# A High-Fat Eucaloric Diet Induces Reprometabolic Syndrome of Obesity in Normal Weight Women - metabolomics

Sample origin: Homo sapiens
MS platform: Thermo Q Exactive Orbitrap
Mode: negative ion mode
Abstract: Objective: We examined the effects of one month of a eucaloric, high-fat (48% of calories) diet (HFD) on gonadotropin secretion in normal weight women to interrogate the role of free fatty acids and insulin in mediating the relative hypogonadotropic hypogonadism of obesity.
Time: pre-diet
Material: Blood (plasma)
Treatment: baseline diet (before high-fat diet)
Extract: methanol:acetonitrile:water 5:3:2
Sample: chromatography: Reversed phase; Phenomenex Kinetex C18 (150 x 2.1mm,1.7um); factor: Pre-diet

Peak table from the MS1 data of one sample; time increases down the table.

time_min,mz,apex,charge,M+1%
1.49,572.939,3.3e4,-,-
1.49,586.955,3.2e4,-,-
1.49,640.927,2.9e4,-,-
1.49,99.990,2.9e4,-,-
1.49,654.941,2.6e4,-,-
1.49,250.000,2.4e4,-,-
1.49,548.978,1.8e4,-,-
1.49,692.883,1.5e4,-,-
1.49,413.004,2.0e5,-,-
1.49,396.972,1.9e5,1,10
1.49,141.009,1.4e5,-,-
1.49,464.959,1.4e5,-,-
1.49,546.963,1.3e5,-,-
1.49,478.975,1.3e5,1,13
1.49,328.985,7.4e4,-,-
1.49,600.935,6.8e4,-,-
1.49,682.938,6.0e4,-,-
1.49,668.922,5.1e4,-,-
1.49,764.942,4.9e4,-,-
1.49,750.925,3.8e4,-,-
1.49,263.980,3.4e4,-,-
1.49,518.967,3.0e4,-,-
1.49,630.946,2.9e4,-,-
1.49,462.950,2.1e4,-,-
1.49,172.022,1.5e4,-,-
1.50,480.991,8.1e4,-,-
1.51,331.000,3.8e5,1,8
1.51,494.970,1.4e5,-,-
1.51,576.973,1.1e5,-,-
1.51,628.966,1.1e5,-,-
1.51,495.007,1.0e5,-,-
1.51,658.978,9.8e4,-,-
1.51,614.950,9.2e4,-,-
1.51,696.954,8.1e4,-,-
1.51,778.957,5.9e4,-,-
1.51,644.962,4.6e4,-,-
1.51,740.982,4.5e4,-,-
1.51,408.978,4.1e4,-,-
1.51,127.006,3.8e4,-,-
1.51,558.968,2.7e4,-,-
1.51,832.928,2.4e4,-,-
1.51,640.971,2.4e4,-,-
1.51,223.030,2.0e4,-,-
1.51,561.981,1.7e4,-,-
1.51,508.986,3.0e5,-,-
1.51,126.995,1.2e5,-,-
1.51,126.995,1.0e5,-,-
1.51,157.011,4.9e4,-,-
1.51,109.985,3.5e4,-,-
1.51,476.965,3.1e4,-,-
1.51,846.944,3.1e4,-,-
1.51,662.959,2.6e4,-,-
1.51,414.007,2.4e4,-,-
1.51,67.029,2.3e4,-,-
1.51,171.027,2.1e4,-,-
1.51,600.972,2.1e4,-,-
1.51,630.923,1.7e4,-,-
1.51,167.045,1.5e4,-,-
1.52,860.960,3.3e4,-,-
1.52,140.972,4.7e4,-,-
1.52,654.987,2.9e4,-,-
1.52,562.994,2.4e4,-,-
1.52,141.001,2.1e4,-,-
1.52,668.957,1.9e4,-,-
1.53,345.016,4.1e5,-,-
1.53,426.983,3.6e5,1,11
1.53,560.978,1.4e5,-,-
1.53,359.999,1.2e5,-,-
1.53,410.988,1.1e5,-,-
1.53,126.995,1.1e5,-,-
1.53,754.997,8.9e4,1,19
1.53,710.969,8.3e4,-,-
1.53,492.991,8.3e4,-,-
1.53,140.998,6.4e4,-,-
1.53,171.002,6.2e4,-,-
1.53,490.981,5.9e4,-,-
1.53,340.990,5.7e4,-,-
1.53,851.014,5.7e4,-,-
1.53,345.983,5.0e4,-,-
1.53,572.984,4.2e4,-,-
1.53,836.999,3.7e4,-,-
1.53,223.030,3.3e4,-,-
1.53,292.003,3.2e4,-,-
1.53,264.016,3.1e4,-,-
1.53,587.000,3.1e4,-,-
1.53,143.022,2.9e4,-,-
1.53,278.996,2.7e4,-,-
1.53,942.961,2.4e4,-,-
1.53,956.977,2.0e4,-,-
1.53,682.973,1.3e4,-,-
1.53,672.993,1.5e5,1,21
1.53,642.982,1.1e5,-,-
1.53,574.994,1.0e5,-,-
1.53,724.985,8.2e4,-,-
1.53,577.010,2.7e4,-,-
1.53,68.781,2.5e4,-,-
1.54,100.998,2.6e5,-,-
1.54,769.011,1.2e5,1,24
1.54,509.022,7.8e4,-,-
1.54,792.973,6.4e4,-,-
1.54,504.997,5.7e4,-,-
1.54,874.975,5.0e4,-,-
1.54,739.001,4.5e4,-,-
1.54,422.994,3.6e4,-,-
1.54,701.962,2.6e4,-,-
1.54,77.893,1.7e4,-,-
1.55,687.008,3.1e5,1,21
1.55,590.989,2.1e5,1,17
1.55,427.019,1.9e5,1,14
1.55,277.995,1.0e5,-,-
1.55,656.998,8.0e4,-,-
1.55,806.988,6.3e4,-,-
1.55,865.029,4.8e4,-,-
1.55,346.020,4.2e4,-,-
1.55,919.001,3.0e4,-,-
1.55,361.000,2.5e4,-,-
1.55,130.050,1.8e4,-,-
1.55,715.039,2.2e5,1,23
1.55,113.980,8.8e4,-,-
1.55,622.979,2.3e4,-,-
1.55,879.045,1.9e4,-,-
1.55,180.027,1.5e4,-,-
1.56,701.024,3.8e5,1,21
1.56,783.027,1.4e5,1,21
1.56,797.043,8.5e4,-,-
1.56,185.017,6.8e4,-,-
1.56,888.992,4.8e4,-,-
1.56,770.970,4.7e4,-,-
1.56,509.989,4.1e4,-,-
1.56,821.003,3.8e4,-,-
1.56,933.016,3.0e4,-,-
1.56,155.032,2.9e4,-,-
1.56,970.994,2.6e4,-,-
1.56,97.026,2.6e4,-,-
1.56,70.338,2.4e4,-,-
1.56,306.019,2.3e4,-,-
1.56,67.224,2.1e4,-,-
1.56,76.256,1.8e4,-,-
1.56,224.015,1.8e4,-,-
1.56,127.995,2.6e5,-,-
1.56,124.000,1.2e5,-,-
1.56,82.002,9.5e4,-,-
1.56,113.992,9.3e4,-,-
1.56,606.008,7.5e4,-,-
1.56,108.005,3.0e4,-,-
1.56,726.943,2.6e4,-,-
1.56,209.999,2.4e4,-,-
1.56,195.038,2.3e4,-,-
1.56,758.974,1.8e4,-,-
1.58,740.956,4.1e4,-,-
1.58,947.033,1.5e4,-,-
1.58,731.013,1.5e5,1,18
1.58,702.982,1.4e5,1,24
1.58,799.000,8.8e4,1,23
1.58,784.985,7.7e4,1,30
1.58,688.968,7.3e4,-,-
1.58,822.962,3.4e4,-,-
1.58,621.024,3.2e4,-,-
1.58,890.949,2.5e4,-,-
1.58,904.966,2.4e4,-,-
1.58,852.972,2.4e4,-,-
1.59,634.994,3.8e5,1,21
1.59,649.010,3.1e5,1,19
1.59,620.979,2.3e5,1,17
1.59,716.997,2.2e5,1,18
1.59,813.016,5.4e4,-,-
1.59,866.988,5.2e4,-,-
1.59,472.985,5.1e4,-,-
1.59,881.003,4.7e4,-,-
1.59,539.021,4.6e4,-,-
1.59,808.946,3.5e4,-,-
1.59,828.990,2.7e4,-,-
1.59,672.970,2.5e4,-,-
1.59,588.958,2.2e4,-,-
1.59,669.003,2.1e4,-,-
1.59,70.556,1.7e4,-,-
1.59,963.006,1.7e4,-,-
1.59,141.007,6.1e4,-,-
1.60,538.975,3.2e5,1,13
1.60,568.010,8.5e4,-,-
1.60,404.997,7.9e4,-,-
1.60,442.992,7.0e4,-,-
1.60,142.011,5.9e4,-,-
1.60,141.062,5.1e4,-,-
1.60,227.101,5.0e4,-,-
1.60,814.975,4.8e4,-,-
1.60,569.006,4.4e4,-,-
1.60,590.968,3.9e4,-,-
1.60,658.954,3.6e4,-,-
1.60,524.995,2.4e4,-,-
1.60,674.951,2.1e4,-,-
1.60,223.005,1.3e4,-,-
1.61,732.972,9.8e4,1,26
1.61,606.963,9.2e4,-,-
1.61,746.987,6.8e4,-,-
1.61,576.952,4.2e4,-,-
1.61,644.939,3.0e4,-,-
1.61,896.978,2.5e4,-,-
1.61,895.020,2.0e4,-,-
1.62,800.959,3.9e4,-,-
